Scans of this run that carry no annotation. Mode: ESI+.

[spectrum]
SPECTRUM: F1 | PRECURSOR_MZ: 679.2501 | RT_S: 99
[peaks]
  337.0412:7
  337.1037:53
  338.0506:2
  338.1092:12
  365.0077:2
  365.1333:100
  366.0524:3
  366.1371:26
  367.1282:4

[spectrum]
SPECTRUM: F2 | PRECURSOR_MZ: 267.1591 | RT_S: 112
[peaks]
  215.0344:13
  265.0912:13
  265.1355:9
  267.1582:100

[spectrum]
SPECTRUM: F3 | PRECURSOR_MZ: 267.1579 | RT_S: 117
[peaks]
  109.1034:15
  207.9197:10
  227.0567:10
  228.0129:10
  267.1595:100

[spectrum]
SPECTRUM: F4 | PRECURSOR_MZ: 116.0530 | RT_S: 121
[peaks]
  75.0261:25
  88.9348:12
  94.0362:34
  116.0510:100

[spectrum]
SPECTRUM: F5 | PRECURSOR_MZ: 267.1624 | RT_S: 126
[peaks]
  129.0263:68
  206.1267:60
  216.0073:43
  227.0722:100

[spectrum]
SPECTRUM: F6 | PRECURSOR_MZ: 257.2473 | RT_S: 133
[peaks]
  101.0531:30
  141.0885:14
  147.0576:31
  163.0767:18
  170.0875:5
  173.1379:14
  201.0027:11
  201.1853:25
  221.0986:21
  238.1754:14
  239.1141:17
  239.1404:32
  250.8979:12
  257.2441:100

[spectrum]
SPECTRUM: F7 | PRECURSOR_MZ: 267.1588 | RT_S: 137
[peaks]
  97.0999:84
  185.1317:94
  195.1174:71
  197.0039:100
  215.0159:47

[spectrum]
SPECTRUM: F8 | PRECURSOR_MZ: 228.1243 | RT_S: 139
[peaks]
  105.0009:18
  133.0847:16
  133.1013:19
  149.0411:39
  149.0653:100
  150.0622:9
  150.9272:15
  169.1096:16
  197.0119:25
  204.9746:17
  209.1089:14
  209.1333:5
  209.1648:38
  209.9891:7
  211.0488:23
  211.1013:97
  212.0899:23
  214.8868:8

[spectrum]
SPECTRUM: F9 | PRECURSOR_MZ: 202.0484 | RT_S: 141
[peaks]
  175.0198:22
  178.9927:12
  181.0351:12
  183.1004:15
  185.1158:11
  202.0486:100

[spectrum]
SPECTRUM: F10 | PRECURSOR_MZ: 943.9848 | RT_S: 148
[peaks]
  257.0800:34
  337.0755:22
  337.1150:100
  405.1231:40
  432.9356:41
  469.0306:38
  520.8662:41
  591.0219:38
  665.0538:36
  789.9669:31
  790.0346:48
  804.9845:15
  852.5292:12
  902.0178:29
  933.0611:12

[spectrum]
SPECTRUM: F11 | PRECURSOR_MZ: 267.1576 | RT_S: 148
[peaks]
  166.0573:12
  196.9963:8
  225.0457:16
  249.1410:14
  264.0203:20
  267.1539:100

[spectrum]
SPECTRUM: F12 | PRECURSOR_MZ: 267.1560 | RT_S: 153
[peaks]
  107.0875:13
  175.0128:10
  197.0038:11
  250.1631:11
  251.1183:10
  267.1542:100

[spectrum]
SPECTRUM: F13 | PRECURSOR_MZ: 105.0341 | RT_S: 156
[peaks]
  104.5131:13
  105.0316:100

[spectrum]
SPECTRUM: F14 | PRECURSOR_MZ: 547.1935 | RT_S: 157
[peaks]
  233.0770:14
  234.0864:2
  337.1030:100
  338.1044:17
  339.1131:3

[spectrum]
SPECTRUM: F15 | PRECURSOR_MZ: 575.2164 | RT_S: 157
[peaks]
  76.0663:2
  175.9845:2
  226.9546:3
  231.7916:2
  233.0798:12
  234.0037:2
  234.0666:2
  236.2485:2
  243.0553:3
  259.0969:2
  261.1008:37
  262.1031:7
  263.1008:2
  263.1227:3
  336.9243:3
  336.9850:3
  337.0158:3
  337.0997:87
  337.9766:3
  338.1120:23
  339.0745:3
  339.1184:3
  364.9888:2
  365.0528:2
  365.1308:100
  366.0834:5
  366.1389:28
  366.2898:3
  367.1274:7
  375.7820:2
  442.0595:2
  476.1704:2

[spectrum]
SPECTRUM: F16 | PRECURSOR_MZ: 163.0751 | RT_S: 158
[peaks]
  105.0340:13
  106.0352:2
  163.0727:100

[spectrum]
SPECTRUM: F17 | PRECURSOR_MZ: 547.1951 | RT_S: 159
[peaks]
  233.0787:10
  337.1029:100
  338.1128:21
  339.0989:2

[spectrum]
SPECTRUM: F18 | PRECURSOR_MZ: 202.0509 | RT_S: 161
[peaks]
  110.1108:15
  116.9742:11
  117.9205:22
  167.1105:15
  183.1639:22
  185.1069:26
  202.0532:100

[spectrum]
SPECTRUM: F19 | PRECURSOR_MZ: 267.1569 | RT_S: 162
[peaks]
  107.0851:69
  133.0952:82
  195.1208:49
  209.1199:100
  216.9332:26
  233.0626:86
  249.1516:49
  265.1250:71

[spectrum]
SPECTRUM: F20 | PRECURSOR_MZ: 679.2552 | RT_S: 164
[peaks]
  337.1032:47
  338.1072:10
  339.1072:3
  365.1358:100
  366.1346:22
  367.1114:3

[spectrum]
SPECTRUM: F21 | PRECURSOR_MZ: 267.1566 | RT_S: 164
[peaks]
  139.1168:8
  158.9782:9
  181.1616:21
  194.9959:14
  222.1394:11
  245.0355:7
  247.2512:13
  249.1137:16
  267.1530:100

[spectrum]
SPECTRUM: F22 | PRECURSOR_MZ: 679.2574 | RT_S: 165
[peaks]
  337.1043:60
  338.1101:12
  339.1116:3
  365.1371:100
  366.1415:23

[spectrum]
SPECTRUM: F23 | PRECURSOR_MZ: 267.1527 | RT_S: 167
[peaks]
  105.0332:12
  131.0697:13
  193.1461:11
  207.1073:12
  209.0741:10
  224.8165:9
  245.0554:12
  248.2256:18
  249.1503:13
  251.1777:8
  261.1060:15
  265.1472:8
  267.1552:100

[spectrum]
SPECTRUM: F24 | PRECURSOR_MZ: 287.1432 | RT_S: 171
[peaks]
  187.0617:11
  195.1040:11
  204.9937:10
  215.0231:13
  215.1262:22
  216.1130:3
  236.0744:9
  245.0801:10
  247.1086:7
  265.0724:6
  267.0592:10
  287.1441:100

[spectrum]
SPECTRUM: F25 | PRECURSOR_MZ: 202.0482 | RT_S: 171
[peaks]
  177.9731:7
  183.0878:19
  202.0519:100

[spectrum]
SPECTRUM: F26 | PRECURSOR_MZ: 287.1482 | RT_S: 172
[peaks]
  105.0219:17
  107.0633:20
  136.0153:17
  215.1304:36
  238.0406:10
  242.0118:13
  249.7570:4
  253.2365:12
  267.2673:16
  269.2112:12
  285.1340:7
  285.2494:20
  287.1451:100

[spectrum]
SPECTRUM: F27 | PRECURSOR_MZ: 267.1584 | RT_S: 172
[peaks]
  93.0762:5
  99.0437:17
  127.1075:8
  151.1118:12
  161.9237:6
  182.0388:18
  225.0591:10
  249.1448:12
  250.1535:7
  267.1604:100

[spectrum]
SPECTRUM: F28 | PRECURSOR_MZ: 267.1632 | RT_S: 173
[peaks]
  109.1028:84
  197.0148:100
  205.1398:57
  241.9803:46
  249.1070:63
  265.1273:68

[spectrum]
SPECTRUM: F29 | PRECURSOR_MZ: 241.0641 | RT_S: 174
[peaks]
  106.0386:42
  159.0672:81
  164.0294:38
  164.0805:31
  181.0365:100
  182.8837:10
  205.0385:28
  223.1133:21
  233.0513:17

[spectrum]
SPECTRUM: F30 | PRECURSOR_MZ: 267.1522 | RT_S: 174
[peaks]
  85.0657:14
  103.0763:19
  157.0212:17
  167.0320:17
  195.0376:17
  197.0109:13
  205.1285:14
  233.0606:5
  247.1848:18
  249.0902:6
  249.1587:8
  249.2089:5
  263.0648:16
  267.1527:100

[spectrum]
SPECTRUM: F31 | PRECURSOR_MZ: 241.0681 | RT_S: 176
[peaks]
  85.1012:100
  106.0414:64
  110.0916:48
  143.0950:67
  155.1665:70
  161.1262:97
  163.0570:61
  163.0769:92
  164.0793:74
  181.0436:41
  184.1563:39
  207.1006:32
  212.0660:67
  222.1018:30
  223.0486:76
  223.1302:48

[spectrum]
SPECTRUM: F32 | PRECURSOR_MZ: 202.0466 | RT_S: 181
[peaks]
  176.9860:100
  178.9885:61
  183.0976:91
  183.1763:92

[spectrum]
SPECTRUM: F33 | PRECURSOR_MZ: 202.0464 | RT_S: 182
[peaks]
  125.0915:100
  129.0579:80
  141.0901:69
  162.0927:67
  179.1176:84
  199.0315:34

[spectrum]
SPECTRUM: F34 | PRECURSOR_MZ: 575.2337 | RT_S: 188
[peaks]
  233.0226:3
  233.0526:6
  243.0826:4
  259.1011:3
  260.0872:2
  261.1072:42
  262.0390:3
  262.0881:5
  263.1145:3
  265.1004:3
  306.1356:2
  337.1028:59
  337.9975:2
  338.1116:17
  339.0230:3
  339.1268:3
  340.1212:3
  363.1268:4
  364.9775:2
  365.0810:15
  365.1345:100
  366.0754:3
  366.1372:20
  367.1406:9

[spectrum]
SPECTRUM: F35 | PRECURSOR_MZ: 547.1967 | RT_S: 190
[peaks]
  233.0773:16
  336.9828:2
  337.0249:4
  337.1024:100
  338.0414:2
  338.1108:17
  339.1121:4

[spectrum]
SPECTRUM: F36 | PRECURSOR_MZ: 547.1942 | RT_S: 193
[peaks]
  233.0759:15
  337.1020:100
  338.0318:2
  338.1048:20
  339.1088:4
  365.1280:2

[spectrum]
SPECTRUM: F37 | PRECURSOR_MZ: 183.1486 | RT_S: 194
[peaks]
  113.9659:16
  116.9406:12
  122.0847:22
  141.9591:17
  155.0675:13
  156.1394:27
  157.1413:21
  159.9385:29
  159.9731:14
  165.0853:12
  166.0943:14
  173.0820:24
  183.1466:100

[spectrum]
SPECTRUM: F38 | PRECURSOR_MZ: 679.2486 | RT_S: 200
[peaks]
  337.1029:48
  338.1045:13
  365.0612:7
  365.1331:100
  366.1328:23
  367.1399:2

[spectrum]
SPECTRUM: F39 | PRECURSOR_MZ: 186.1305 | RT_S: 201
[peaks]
  108.0869:38
  110.0318:30
  145.1041:37
  146.1030:43
  158.9814:30
  163.1100:100
  164.1149:41
  181.0568:27

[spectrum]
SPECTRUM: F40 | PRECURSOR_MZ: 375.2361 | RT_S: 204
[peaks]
  149.0572:100
  307.1503:24
  311.1410:31
  328.1872:43
  331.2258:26
  335.0068:14
  353.2083:24

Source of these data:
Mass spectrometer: maXis
Study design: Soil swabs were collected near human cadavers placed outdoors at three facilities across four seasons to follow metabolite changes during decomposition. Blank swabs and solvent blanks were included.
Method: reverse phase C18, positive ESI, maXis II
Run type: blank
Title: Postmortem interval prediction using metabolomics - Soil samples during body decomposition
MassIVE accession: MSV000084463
